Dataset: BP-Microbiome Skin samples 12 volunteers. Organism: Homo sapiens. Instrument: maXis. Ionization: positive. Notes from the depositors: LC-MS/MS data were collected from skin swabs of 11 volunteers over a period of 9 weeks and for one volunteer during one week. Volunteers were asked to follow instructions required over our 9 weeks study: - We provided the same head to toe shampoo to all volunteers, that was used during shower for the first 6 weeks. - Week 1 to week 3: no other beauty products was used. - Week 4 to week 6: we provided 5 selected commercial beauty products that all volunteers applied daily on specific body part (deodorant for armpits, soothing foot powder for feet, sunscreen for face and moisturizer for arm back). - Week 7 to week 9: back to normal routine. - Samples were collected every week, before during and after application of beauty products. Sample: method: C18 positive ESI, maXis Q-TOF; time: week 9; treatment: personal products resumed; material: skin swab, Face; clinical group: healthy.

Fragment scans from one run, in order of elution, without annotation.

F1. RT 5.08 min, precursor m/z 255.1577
(85.053,22)
(105.028,39)
(117.074,45)
(131.069,41)
(133.116,44)
(156.174,27)
(163.068,36)
(175.147,38)
(201.184,40)
(209.113,29)
(220.118,36)
(221.107,30)
(227.129,100)
(228.139,31)
(236.021,22)
(236.128,33)
(239.149,77)
(255.155,32)

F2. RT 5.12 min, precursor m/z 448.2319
(107.082,27)
(115.033,24)
(141.088,26)
(165.085,26)
(167.071,28)
(185.084,25)
(191.109,24)
(193.118,25)
(209.134,25)
(227.143,31)
(245.067,26)
(253.136,33)
(297.133,100)
(307.187,27)
(357.191,25)
(379.229,23)
(382.181,33)
(395.339,26)

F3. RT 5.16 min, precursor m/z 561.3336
(123.042,51)
(125.092,46)
(143.100,68)
(182.091,49)
(187.142,47)
(247.162,48)
(278.145,48)
(372.262,52)
(385.234,53)
(392.974,47)
(398.233,50)
(483.277,51)
(512.879,47)
(535.259,50)
(545.239,58)
(559.317,76)
(559.705,58)
(561.337,100)

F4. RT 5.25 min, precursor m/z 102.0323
(78.319,26)
(81.521,42)
(84.128,17)
(88.022,44)
(88.311,7)
(97.029,37)
(99.530,100)

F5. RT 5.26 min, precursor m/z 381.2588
(165.093,73)
(177.094,71)
(186.073,57)
(207.135,68)
(209.154,68)
(210.153,71)
(227.110,58)
(227.140,57)
(233.150,62)
(243.089,83)
(261.227,57)
(345.177,73)
(347.215,62)
(355.218,81)
(359.001,68)
(363.259,60)
(379.109,70)
(379.247,100)

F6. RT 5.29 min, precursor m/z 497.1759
(107.047,49)
(121.100,42)
(140.065,71)
(149.058,39)
(165.057,40)
(188.019,38)
(188.117,36)
(207.138,38)
(253.190,38)
(337.206,49)
(345.222,47)
(358.251,38)
(370.286,37)
(408.856,40)
(419.286,44)
(427.288,42)
(483.299,44)
(497.178,100)

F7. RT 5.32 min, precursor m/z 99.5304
(79.015,49)
(87.004,53)
(88.023,100)

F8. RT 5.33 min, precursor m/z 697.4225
(167.086,22)
(223.125,25)
(235.203,23)
(286.273,24)
(319.096,28)
(329.219,26)
(339.223,24)
(387.199,22)
(419.275,25)
(425.305,24)
(437.235,33)
(444.280,23)
(457.309,30)
(491.263,24)
(527.290,22)
(635.326,23)
(695.387,24)
(697.417,100)

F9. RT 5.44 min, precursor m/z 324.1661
(107.005,43)
(127.094,52)
(133.064,45)
(147.077,80)
(151.075,43)
(152.083,47)
(162.060,48)
(174.099,45)
(176.084,100)
(177.095,78)
(179.105,47)
(227.158,67)
(230.141,53)
(248.170,46)
(295.144,43)
(315.683,45)
(321.920,48)
(324.166,60)

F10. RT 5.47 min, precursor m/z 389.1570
(101.057,30)
(111.078,35)
(112.082,32)
(127.110,30)
(163.155,35)
(165.060,29)
(175.118,30)
(181.157,27)
(238.192,27)
(256.147,28)
(280.112,36)
(285.108,29)
(295.280,28)
(297.107,42)
(307.187,28)
(369.032,29)
(387.242,51)
(389.153,100)

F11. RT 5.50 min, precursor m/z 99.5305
(79.515,42)
(80.994,52)
(88.024,100)
(88.290,28)
(88.518,74)
(90.523,77)
(97.027,60)

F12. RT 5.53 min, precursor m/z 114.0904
(100.997,2)
(114.091,100)

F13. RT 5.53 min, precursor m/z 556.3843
(81.064,53)
(130.097,57)
(143.109,100)
(152.083,52)
(164.037,50)
(173.130,66)
(177.081,48)
(219.175,57)
(227.125,56)
(291.182,55)
(332.180,48)
(336.224,60)
(413.196,56)
(437.331,53)
(450.259,48)
(503.344,49)
(519.373,53)
(553.325,57)

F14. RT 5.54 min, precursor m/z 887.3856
(140.070,31)
(155.069,23)
(311.133,50)
(312.129,24)
(313.180,24)
(331.155,26)
(339.253,24)
(341.141,24)
(391.205,41)
(401.158,30)
(441.304,26)
(455.119,24)
(485.219,25)
(526.255,23)
(721.275,26)
(721.446,26)
(741.424,24)
(887.387,100)

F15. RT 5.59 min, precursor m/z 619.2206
(105.034,21)
(106.968,21)
(133.089,19)
(149.058,21)
(160.987,23)
(161.994,20)
(285.064,26)
(337.100,46)
(338.103,27)
(346.068,19)
(371.078,29)
(441.277,21)
(452.042,20)
(469.046,45)
(470.045,22)
(603.238,24)
(617.380,22)
(619.217,100)

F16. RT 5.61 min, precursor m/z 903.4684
(86.094,13)
(149.060,11)
(289.142,10)
(290.139,11)
(334.179,11)
(336.968,13)
(337.104,100)
(338.106,33)
(338.133,11)
(417.028,10)
(469.067,10)
(537.238,10)
(561.852,12)
(619.225,33)
(620.230,15)
(622.222,12)
(638.244,16)
(802.088,12)

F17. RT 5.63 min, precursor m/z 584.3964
(127.105,17)
(169.089,15)
(177.089,18)
(187.107,15)
(221.155,18)
(227.131,27)
(239.134,18)
(241.112,15)
(284.187,100)
(285.191,19)
(286.179,15)
(289.069,19)
(305.110,20)
(308.208,20)
(337.117,23)
(451.660,17)
(505.312,16)
(567.435,16)

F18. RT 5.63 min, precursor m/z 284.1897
(89.058,48)
(95.048,61)
(118.926,39)
(119.009,42)
(119.028,30)
(149.133,51)
(191.148,64)
(201.088,28)
(247.231,20)
(248.251,57)
(255.981,30)
(266.250,21)
(267.156,64)
(267.195,39)
(282.280,100)

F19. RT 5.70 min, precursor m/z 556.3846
(107.085,57)
(116.988,52)
(121.067,53)
(125.092,100)
(127.114,53)
(137.102,57)
(139.034,62)
(139.075,97)
(141.090,50)
(153.091,51)
(181.120,57)
(207.141,56)
(251.173,61)
(261.105,61)
(287.193,54)
(370.160,51)
(460.342,55)
(529.324,52)

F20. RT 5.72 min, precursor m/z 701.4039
(115.069,38)
(133.087,38)
(144.986,41)
(155.101,40)
(163.002,78)
(174.020,44)
(205.123,41)
(211.935,50)
(265.159,41)
(293.173,39)
(336.995,69)
(345.177,100)
(379.147,45)
(380.141,41)
(380.264,51)
(393.148,42)
(485.329,41)
(537.285,44)

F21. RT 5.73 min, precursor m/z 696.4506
(110.104,36)
(165.159,41)
(183.174,50)
(195.098,38)
(211.142,45)
(223.158,33)
(225.098,41)
(234.071,39)
(265.233,41)
(323.185,65)
(340.218,100)
(401.282,35)
(430.260,37)
(441.327,36)
(453.323,38)
(589.413,41)
(677.296,41)
(693.508,35)

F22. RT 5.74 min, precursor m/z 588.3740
(107.083,48)
(133.082,43)
(144.112,55)
(167.109,61)
(175.105,42)
(180.050,55)
(181.191,51)
(227.135,69)
(243.156,72)
(245.176,43)
(249.145,45)
(345.169,50)
(495.210,47)
(525.330,42)
(551.841,42)
(573.265,42)
(586.410,44)
(588.378,100)

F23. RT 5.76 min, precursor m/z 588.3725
(97.100,60)
(109.072,64)
(143.090,58)
(145.092,53)
(227.125,96)
(259.146,58)
(263.194,55)
(320.929,65)
(343.186,50)
(372.197,64)
(397.214,65)
(451.267,57)
(491.246,53)
(523.181,51)
(528.341,55)
(562.799,50)
(572.338,56)
(588.380,100)

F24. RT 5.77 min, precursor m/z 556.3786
(99.045,80)
(127.114,71)
(143.100,80)
(163.109,100)
(170.103,84)
(185.087,77)
(225.161,82)
(235.203,80)
(277.095,80)
(295.195,73)
(311.262,78)
(318.210,78)
(320.174,86)
(353.268,92)
(371.300,79)
(408.220,79)
(501.316,74)
(517.318,75)

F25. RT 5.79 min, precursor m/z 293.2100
(93.074,24)
(95.091,32)
(99.080,25)
(121.100,19)
(125.001,18)
(141.121,29)
(151.107,47)
(160.057,18)
(177.128,34)
(191.146,30)
(194.993,23)
(223.137,32)
(227.122,28)
(236.208,21)
(237.153,23)
(257.207,23)
(277.211,30)
(293.208,100)

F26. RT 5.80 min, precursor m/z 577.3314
(93.068,70)
(127.079,62)
(163.112,74)
(167.163,62)
(189.160,59)
(190.113,67)
(199.123,83)
(201.114,65)
(215.130,79)
(263.172,72)
(272.125,64)
(277.141,67)
(281.098,75)
(332.107,75)
(336.152,65)
(457.191,74)
(559.315,66)
(575.327,100)

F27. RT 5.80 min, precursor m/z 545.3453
(133.082,71)
(135.124,61)
(139.111,70)
(185.195,85)
(215.072,66)
(224.029,68)
(233.123,77)
(275.127,67)
(275.206,100)
(278.176,58)
(292.289,60)
(303.193,75)
(311.698,84)
(339.209,73)
(369.365,72)
(472.284,67)
(487.306,58)
(515.295,58)

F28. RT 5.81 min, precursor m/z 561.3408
(110.071,65)
(123.116,65)
(207.100,80)
(213.044,74)
(219.075,64)
(261.173,77)
(284.289,71)
(345.201,95)
(347.203,85)
(360.716,65)
(385.257,94)
(387.211,80)
(443.259,66)
(463.251,66)
(487.266,79)
(503.294,100)
(524.341,87)
(542.305,64)

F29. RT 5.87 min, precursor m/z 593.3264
(95.083,40)
(219.099,50)
(245.135,50)
(247.222,47)
(275.119,100)
(283.087,47)
(321.150,45)
(372.174,51)
(376.177,43)
(449.192,40)
(497.132,42)
(515.688,61)
(524.232,38)
(550.833,44)
(558.459,62)
(580.403,40)
(591.357,39)
(593.331,65)

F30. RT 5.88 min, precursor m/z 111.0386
(79.017,34)
(90.525,40)
(90.641,19)
(90.726,10)
(98.513,67)
(99.006,27)
(99.530,32)
(108.514,27)
(108.535,100)

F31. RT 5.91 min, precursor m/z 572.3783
(85.063,32)
(93.072,35)
(95.046,32)
(95.110,34)
(133.087,37)
(195.079,33)
(243.163,31)
(245.235,33)
(274.172,34)
(308.285,35)
(313.271,100)
(315.193,39)
(349.022,30)
(350.241,30)
(409.194,32)
(519.339,29)
(555.358,43)
(570.366,43)

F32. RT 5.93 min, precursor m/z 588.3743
(99.041,70)
(118.087,92)
(145.095,72)
(152.102,71)
(197.100,75)
(219.941,75)
(221.134,68)
(268.154,100)
(283.201,66)
(314.279,70)
(339.205,64)
(343.182,75)
(355.199,74)
(372.243,70)
(492.286,80)
(536.331,87)
(544.084,66)
(586.317,78)

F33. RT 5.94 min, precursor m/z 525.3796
(93.076,97)
(97.070,94)
(121.102,84)
(125.099,91)
(127.081,91)
(175.150,90)
(175.173,88)
(210.161,93)
(215.139,76)
(243.070,76)
(245.129,100)
(264.211,97)
(324.171,84)
(387.152,99)
(415.284,79)
(451.327,78)
(474.862,78)
(523.259,82)

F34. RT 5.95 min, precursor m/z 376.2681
(125.097,31)
(153.092,29)
(161.130,29)
(171.116,30)
(171.138,32)
(189.106,26)
(190.115,26)
(199.132,51)
(217.144,100)
(219.149,39)
(223.211,28)
(240.143,35)
(254.220,34)
(269.240,30)
(335.172,33)
(358.228,30)
(359.237,63)
(360.244,27)

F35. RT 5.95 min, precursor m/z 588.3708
(107.081,27)
(109.065,27)
(125.098,30)
(133.085,49)
(138.091,27)
(173.082,26)
(205.080,29)
(207.146,39)
(228.090,30)
(243.169,30)
(244.165,32)
(265.087,33)
(266.828,30)
(271.141,29)
(295.157,28)
(331.180,31)
(586.404,36)
(588.366,100)

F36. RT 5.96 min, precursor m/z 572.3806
(83.050,55)
(125.096,85)
(137.056,54)
(154.092,52)
(159.087,49)
(167.137,51)
(169.111,66)
(193.120,59)
(223.972,66)
(295.236,59)
(299.158,52)
(313.264,100)
(347.282,53)
(415.235,52)
(511.344,53)
(517.313,59)
(551.383,59)
(570.332,72)

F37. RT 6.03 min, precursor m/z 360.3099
(95.081,67)
(104.071,74)
(107.045,35)
(122.085,44)
(134.125,47)
(163.075,77)
(165.124,34)
(173.114,25)
(197.868,28)
(221.140,31)
(264.932,26)
(279.201,28)
(294.233,27)
(297.214,31)
(307.263,32)
(346.016,28)
(358.169,40)
(360.311,100)

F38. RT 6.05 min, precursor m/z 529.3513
(149.094,30)
(155.103,31)
(209.119,29)
(227.131,48)
(274.082,32)
(298.201,31)
(302.176,34)
(305.179,33)
(317.168,31)
(331.184,29)
(345.133,31)
(384.088,29)
(397.274,28)
(413.287,34)
(507.518,35)
(520.729,30)
(526.310,42)
(529.352,100)

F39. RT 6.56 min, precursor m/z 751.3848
(168.103,19)
(175.102,21)
(228.042,15)
(294.208,20)
(333.234,15)
(335.150,16)
(483.338,17)
(517.264,17)
(518.282,16)
(536.317,17)
(546.697,18)
(573.879,15)
(631.451,20)
(632.446,22)
(649.440,18)
(650.456,23)
(749.512,26)
(751.382,100)

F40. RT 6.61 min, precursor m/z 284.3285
(83.083,20)
(109.097,18)
(121.102,25)
(125.094,15)
(134.100,16)
(149.094,16)
(151.118,15)
(153.136,22)
(158.962,17)
(179.171,13)
(219.214,19)
(220.215,15)
(225.092,18)
(242.890,14)
(265.249,14)
(266.958,17)
(271.164,18)
(284.328,100)

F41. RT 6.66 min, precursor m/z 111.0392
(79.017,73)
(88.022,100)
(90.006,52)
(97.027,75)
(99.011,74)

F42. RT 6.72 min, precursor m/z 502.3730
(89.061,50)
(90.062,41)
(104.073,40)
(109.068,48)
(109.099,38)
(124.120,49)
(135.050,50)
(165.093,40)
(227.167,44)
(245.082,49)
(247.206,40)
(248.212,42)
(276.160,66)
(352.290,44)
(359.209,54)
(423.303,38)
(485.346,100)
(502.379,61)

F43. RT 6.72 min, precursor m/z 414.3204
(89.058,40)
(115.073,35)
(123.114,42)
(135.122,47)
(157.100,35)
(165.091,50)
(173.096,39)
(210.127,40)
(219.217,36)
(227.203,35)
(271.150,100)
(271.196,40)
(283.348,40)
(289.208,40)
(328.213,61)
(378.189,43)
(392.226,60)
(399.091,44)

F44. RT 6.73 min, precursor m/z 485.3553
(80.054,42)
(89.059,46)
(101.066,42)
(133.087,99)
(149.097,45)
(169.189,44)
(174.107,47)
(199.128,49)
(227.170,42)
(252.163,42)
(299.132,43)
(329.212,100)
(343.226,44)
(392.742,51)
(468.335,44)
(483.169,42)
(483.312,53)
(485.362,44)

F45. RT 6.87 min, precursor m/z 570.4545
(80.054,25)
(89.061,19)
(102.067,22)
(103.077,25)
(117.091,40)
(133.083,54)
(155.096,18)
(177.113,20)
(217.205,20)
(221.138,20)
(235.121,19)
(245.229,19)
(315.284,19)
(367.266,24)
(509.400,19)
(553.426,27)
(567.317,19)
(570.457,100)

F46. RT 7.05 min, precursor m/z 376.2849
(89.060,23)
(116.067,19)
(133.098,15)
(149.097,15)
(178.050,32)
(195.123,25)
(199.142,15)
(207.063,24)
(267.283,25)
(270.137,21)
(271.259,22)
(290.249,18)
(302.240,36)
(313.286,21)
(350.233,20)
(364.725,26)
(374.325,15)
(376.290,100)

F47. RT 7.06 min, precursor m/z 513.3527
(139.071,16)
(145.102,15)
(151.112,18)
(165.121,16)
(173.095,18)
(259.130,18)
(259.168,17)
(311.283,17)
(318.189,19)
(322.305,18)
(397.281,22)
(403.187,16)
(417.259,20)
(455.335,17)
(487.314,16)
(498.334,17)
(511.331,24)
(513.356,100)

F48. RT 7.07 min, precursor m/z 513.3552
(80.051,30)
(119.083,27)
(146.090,36)
(172.009,28)
(177.115,29)
(293.207,26)
(323.247,30)
(362.693,33)
(397.284,52)
(398.269,31)
(399.297,30)
(406.247,32)
(439.275,26)
(453.336,26)
(492.370,30)
(495.843,28)
(511.341,49)
(513.356,100)

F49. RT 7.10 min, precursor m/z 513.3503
(81.079,21)
(111.072,16)
(133.085,16)
(155.103,20)
(213.155,18)
(222.182,16)
(240.948,14)
(283.201,15)
(302.843,19)
(371.262,14)
(379.287,14)
(395.257,18)
(439.280,16)
(481.269,14)
(510.347,16)
(510.433,15)
(511.340,28)
(513.351,100)

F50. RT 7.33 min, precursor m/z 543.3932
(81.071,52)
(113.059,52)
(135.098,61)
(196.085,58)
(199.148,52)
(209.160,59)
(230.158,67)
(285.272,54)
(292.846,59)
(305.756,60)
(308.236,55)
(309.186,54)
(319.193,52)
(367.823,60)
(415.255,55)
(529.603,58)
(534.886,100)
(537.352,52)

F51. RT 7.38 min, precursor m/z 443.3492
(81.071,45)
(89.056,49)
(146.102,54)
(159.130,57)
(170.005,50)
(173.098,44)
(184.047,68)
(188.134,48)
(241.086,50)
(246.167,57)
(303.055,51)
(311.296,100)
(340.734,47)
(374.144,43)
(411.297,50)
(423.258,47)
(427.334,50)
(441.360,46)

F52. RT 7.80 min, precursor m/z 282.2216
(83.079,5)
(85.099,10)
(100.957,8)
(134.095,12)
(140.119,10)
(153.126,16)
(177.176,11)
(179.139,13)
(205.126,11)
(210.130,7)
(211.144,9)
(219.785,13)
(221.202,6)
(232.007,5)
(247.253,10)
(258.893,13)
(264.968,14)
(282.222,100)

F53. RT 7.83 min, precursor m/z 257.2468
(85.099,97)
(97.098,100)
(109.105,85)
(117.093,46)
(140.065,25)
(154.129,86)
(177.120,94)
(233.214,78)
(251.914,82)

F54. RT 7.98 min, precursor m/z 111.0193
(90.508,51)
(97.006,42)
(99.512,100)
(99.736,34)
(100.509,46)
(108.518,38)
(109.514,53)

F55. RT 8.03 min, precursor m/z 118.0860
(77.882,38)
(106.683,4)
(118.086,100)

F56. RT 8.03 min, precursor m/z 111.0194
(97.007,96)
(98.003,32)
(98.966,81)
(100.013,99)
(106.015,100)
(107.871,51)

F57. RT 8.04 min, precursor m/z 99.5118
(99.043,50)
(99.090,51)
(99.515,100)

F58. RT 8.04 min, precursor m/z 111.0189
(88.007,69)
(97.009,100)
(98.007,60)
(98.914,50)
(99.903,11)
(100.030,49)
(101.007,47)
(107.020,60)
(109.016,29)
(111.019,45)

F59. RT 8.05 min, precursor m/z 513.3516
(89.063,32)
(151.097,39)
(155.096,32)
(171.116,34)
(175.105,32)
(181.082,33)
(209.114,32)
(211.119,40)
(238.161,41)
(299.291,32)
(347.217,34)
(361.226,53)
(371.250,32)
(417.060,37)
(449.454,36)
(497.367,34)
(511.351,33)
(513.348,100)

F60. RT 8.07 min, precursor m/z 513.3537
(87.045,31)
(96.919,28)
(111.126,30)
(122.830,32)
(137.095,28)
(188.117,36)
(195.990,32)
(231.057,37)
(235.209,28)
(283.231,35)
(329.118,29)
(347.206,48)
(355.274,29)
(361.230,28)
(395.232,29)
(455.322,30)
(498.321,31)
(513.356,100)
